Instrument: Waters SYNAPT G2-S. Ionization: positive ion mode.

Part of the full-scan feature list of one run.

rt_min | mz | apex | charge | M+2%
18.66 | 230.241 | 3.7e2 | - | -
18.67 | 877.226 | 4.7e2 | - | -
18.67 | 799.219 | 6.0e2 | - | -
18.67 | 1097.256 | 6.0e2 | - | -
18.67 | 1132.265 | 3.7e2 | 1 | -
18.68 | 552.034 | 4.5e2 | - | -
18.68 | 605.036 | 8.1e2 | - | -
18.69 | 761.196 | 5.9e2 | - | -
18.69 | 1194.035 | 5.5e2 | - | -
18.70 | 910.212 | 5.8e2 | - | -
18.71 | 1192.039 | 5.8e2 | - | -
18.71 | 763.178 | 4.4e2 | - | -
18.71 | 800.213 | 8.1e2 | - | -
18.71 | 1198.025 | 4.8e2 | - | -
18.73 | 801.204 | 6.5e2 | 1 | -
18.73 | 1025.262 | 5.5e2 | - | -
18.73 | 450.032 | 4.4e2 | - | -
18.73 | 1172.288 | 6.9e2 | - | -
18.73 | 129.033 | 5.8e2 | - | -
18.73 | 712.030 | 4.3e2 | - | -
18.73 | 389.042 | 4.3e2 | - | -
18.73 | 876.212 | 3.9e2 | - | -
18.74 | 242.276 | 8.0e2 | - | -
18.74 | 442.041 | 6.3e2 | - | -
18.74 | 550.611 | 5.6e2 | - | -
18.74 | 714.030 | 5.3e2 | - | -
18.74 | 161.040 | 5.1e2 | - | -
18.74 | 1058.246 | 6.5e2 | - | -
18.74 | 1196.020 | 6.1e2 | - | -
18.74 | 835.212 | 4.2e2 | - | -
18.74 | 1170.291 | 7.6e2 | - | -
18.74 | 603.036 | 4.2e2 | - | -
18.75 | 1173.283 | 4.7e2 | - | -
18.76 | 539.140 | 4.4e2 | - | -
18.83 | 836.204 | 5.9e2 | - | -
18.83 | 281.042 | 5.6e2 | - | -
18.84 | 762.187 | 8.4e2 | - | -
18.84 | 800.218 | 4.1e2 | - | -
18.85 | 1099.267 | 8.5e2 | - | -
18.85 | 1172.286 | 8.3e2 | - | -
18.85 | 801.205 | 7.6e2 | 1 | -
18.85 | 538.135 | 6.9e2 | - | -
18.85 | 910.213 | 6.7e2 | - | -
18.85 | 552.036 | 6.4e2 | - | -
18.85 | 551.609 | 4.9e2 | - | -
18.85 | 983.244 | 4.5e2 | - | -
18.86 | 487.485 | 6.8e2 | - | -
18.86 | 711.037 | 6.3e2 | - | -
18.86 | 1132.257 | 5.6e2 | - | -
18.87 | 258.271 | 4.4e2 | - | -
18.87 | 717.027 | 3.7e2 | - | -
18.87 | 983.237 | 8.2e2 | - | -
18.87 | 1059.246 | 4.5e2 | - | -
18.88 | 129.034 | 5.2e2 | - | -
18.88 | 1026.259 | 3.8e2 | - | -
18.90 | 1098.258 | 6.3e2 | - | -
18.91 | 713.032 | 7.2e2 | - | -
18.91 | 688.179 | 3.9e2 | - | -
18.92 | 161.043 | 4.5e2 | - | -
18.92 | 951.227 | 4.2e2 | - | -
18.93 | 391.038 | 6.5e2 | - | -
18.93 | 689.169 | 4.1e2 | - | -
18.93 | 442.036 | 4.3e2 | - | -
18.94 | 1192.027 | 6.8e2 | - | -
18.94 | 801.202 | 6.6e2 | - | -
18.95 | 688.165 | 8.7e2 | - | -
18.95 | 751.197 | 5.1e2 | - | -
18.95 | 1098.287 | 3.8e2 | - | -
18.95 | 1025.260 | 5.0e2 | - | -
18.95 | 660.031 | 4.2e2 | - | -
18.98 | 487.491 | 4.7e2 | - | -
18.98 | 338.038 | 7.4e2 | - | -
18.98 | 715.025 | 5.0e2 | - | -
18.98 | 442.157 | 4.0e2 | - | -
19.02 | 1173.290 | 4.2e2 | - | -
19.02 | 801.208 | 7.0e2 | - | -
19.02 | 1194.031 | 6.0e2 | - | -
19.02 | 910.224 | 3.9e2 | - | -
19.02 | 415.019 | 3.9e2 | - | -
19.02 | 1198.016 | 3.8e2 | - | -
19.03 | 393.035 | 7.2e2 | - | -
19.03 | 837.189 | 4.1e2 | - | -
19.03 | 605.041 | 7.4e2 | - | -
19.04 | 230.241 | 4.2e2 | - | -
19.04 | 395.033 | 4.1e2 | - | -
19.04 | 984.228 | 6.8e2 | - | -
19.04 | 877.221 | 6.0e2 | - | -
19.04 | 141.034 | 5.6e2 | - | -
19.04 | 1058.245 | 6.5e2 | - | -
19.04 | 801.218 | 5.2e2 | - | -
19.06 | 355.057 | 4.9e2 | - | -
19.07 | 836.197 | 6.2e2 | - | -
19.07 | 614.162 | 4.2e2 | - | -
19.07 | 103.020 | 5.6e2 | - | -
19.07 | 715.022 | 5.2e2 | - | -
19.08 | 1131.275 | 3.8e2 | - | -
19.08 | 689.171 | 3.7e2 | - | -
19.08 | 1098.276 | 5.9e2 | - | -
19.08 | 1026.260 | 3.6e2 | - | -
19.09 | 552.032 | 4.8e2 | - | -
19.09 | 984.239 | 4.1e2 | - | -
19.10 | 1132.265 | 4.4e2 | - | -
19.10 | 442.161 | 4.2e2 | - | -
19.10 | 658.033 | 4.2e2 | - | -
19.11 | 688.174 | 5.9e2 | - | -
19.11 | 984.223 | 5.5e2 | - | -
19.11 | 1172.294 | 5.1e2 | - | -
19.11 | 714.029 | 3.7e2 | - | -
19.12 | 712.034 | 4.3e2 | - | -
19.12 | 1194.033 | 6.2e2 | - | -
19.14 | 487.489 | 4.0e2 | - | -
19.17 | 251.024 | 4.4e2 | - | -
19.17 | 1096.280 | 8.3e2 | - | -
19.17 | 1196.026 | 5.8e2 | - | -
19.18 | 551.607 | 5.1e2 | - | -
19.18 | 1099.273 | 4.6e2 | - | -
19.18 | 762.189 | 6.3e2 | - | -
19.18 | 141.034 | 5.7e2 | - | -
19.18 | 951.228 | 4.7e2 | - | -
19.18 | 554.029 | 4.2e2 | - | -
19.19 | 1131.257 | 8.5e2 | - | -
19.19 | 835.185 | 4.9e2 | - | -
19.21 | 236.056 | 3.8e2 | - | -
19.21 | 1024.263 | 7.7e2 | - | -
19.21 | 552.039 | 5.1e2 | - | -
19.21 | 763.176 | 3.9e2 | - | -
19.25 | 340.035 | 5.9e2 | - | -
19.25 | 660.034 | 4.6e2 | - | -
19.25 | 261.057 | 4.4e2 | - | -
19.26 | 1190.042 | 4.7e2 | - | -
19.26 | 519.117 | 4.0e2 | - | -
19.27 | 762.181 | 8.6e2 | 1 | -
19.27 | 1128.268 | 8.0e2 | - | -
19.27 | 909.225 | 6.6e2 | - | -
19.27 | 1172.292 | 6.3e2 | - | -
19.27 | 442.042 | 6.2e2 | - | -
19.27 | 802.209 | 4.1e2 | - | -
19.27 | 1059.244 | 3.9e2 | - | -
19.28 | 337.084 | 3.7e2 | - | -
19.29 | 801.210 | 8.0e2 | - | -
19.32 | 362.356 | 4.9e2 | - | -
19.32 | 715.023 | 4.5e2 | - | -
19.32 | 338.036 | 4.4e2 | - | -
19.32 | 395.032 | 4.3e2 | - | -
19.33 | 1132.266 | 4.9e2 | - | -
19.34 | 983.241 | 6.1e2 | - | -
19.34 | 1095.289 | 5.3e2 | - | -
19.34 | 1173.285 | 5.3e2 | - | -
19.34 | 605.031 | 4.9e2 | - | -
19.34 | 71.049 | 4.0e2 | - | -
19.35 | 346.167 | 8.5e2 | - | -
19.35 | 242.277 | 6.0e2 | - | -
19.35 | 338.039 | 5.7e2 | - | -
19.36 | 1198.028 | 4.2e2 | - | -
19.37 | 984.237 | 5.5e2 | - | -
19.38 | 550.604 | 7.6e2 | - | -
19.38 | 802.210 | 4.5e2 | - | -
19.38 | 952.237 | 3.8e2 | - | -
19.38 | 161.041 | 6.0e2 | - | -
19.38 | 751.197 | 4.1e2 | - | -
19.38 | 93.000 | 4.1e2 | - | -
19.38 | 249.069 | 4.5e2 | - | -
19.40 | 355.057 | 5.6e2 | - | -
19.40 | 133.029 | 4.3e2 | - | -
19.40 | 877.235 | 3.8e2 | - | -
19.40 | 836.199 | 6.6e2 | 1 | -
19.40 | 710.174 | 5.1e2 | - | -
19.40 | 119.015 | 5.0e2 | - | -
19.40 | 349.101 | 3.8e2 | - | -
19.41 | 450.029 | 4.8e2 | - | -
19.41 | 875.245 | 4.4e2 | - | -
19.41 | 236.056 | 3.7e2 | - | -
19.42 | 1098.260 | 7.0e2 | - | -
19.42 | 711.034 | 7.2e2 | 1 | -
19.42 | 910.224 | 6.0e2 | - | -
19.42 | 337.087 | 3.8e2 | - | -
19.43 | 984.227 | 7.3e2 | - | -
19.43 | 1131.260 | 7.9e2 | - | -
19.43 | 715.036 | 5.4e2 | - | -
19.43 | 1058.256 | 4.9e2 | - | -
19.43 | 393.034 | 6.8e2 | - | -
19.43 | 1058.241 | 6.5e2 | - | -
19.43 | 1026.255 | 4.0e2 | - | -
19.44 | 336.040 | 4.3e2 | - | -
19.46 | 603.041 | 5.4e2 | - | -
19.46 | 1190.043 | 3.7e2 | - | -
19.53 | 658.037 | 4.4e2 | - | -
19.53 | 1172.283 | 7.1e2 | - | -
19.53 | 1059.242 | 5.2e2 | - | -
19.54 | 715.028 | 5.4e2 | 1 | -
19.54 | 609.032 | 5.2e2 | - | -
19.54 | 660.028 | 4.2e2 | - | -
19.55 | 1192.034 | 6.1e2 | - | -
19.55 | 251.025 | 6.6e2 | - | -
19.55 | 950.252 | 5.5e2 | - | -
19.55 | 710.173 | 4.3e2 | - | -
19.58 | 711.034 | 5.1e2 | 1 | 97
19.58 | 113.004 | 5.0e2 | - | -
19.58 | 487.489 | 6.4e2 | - | -
19.58 | 391.041 | 5.6e2 | - | -
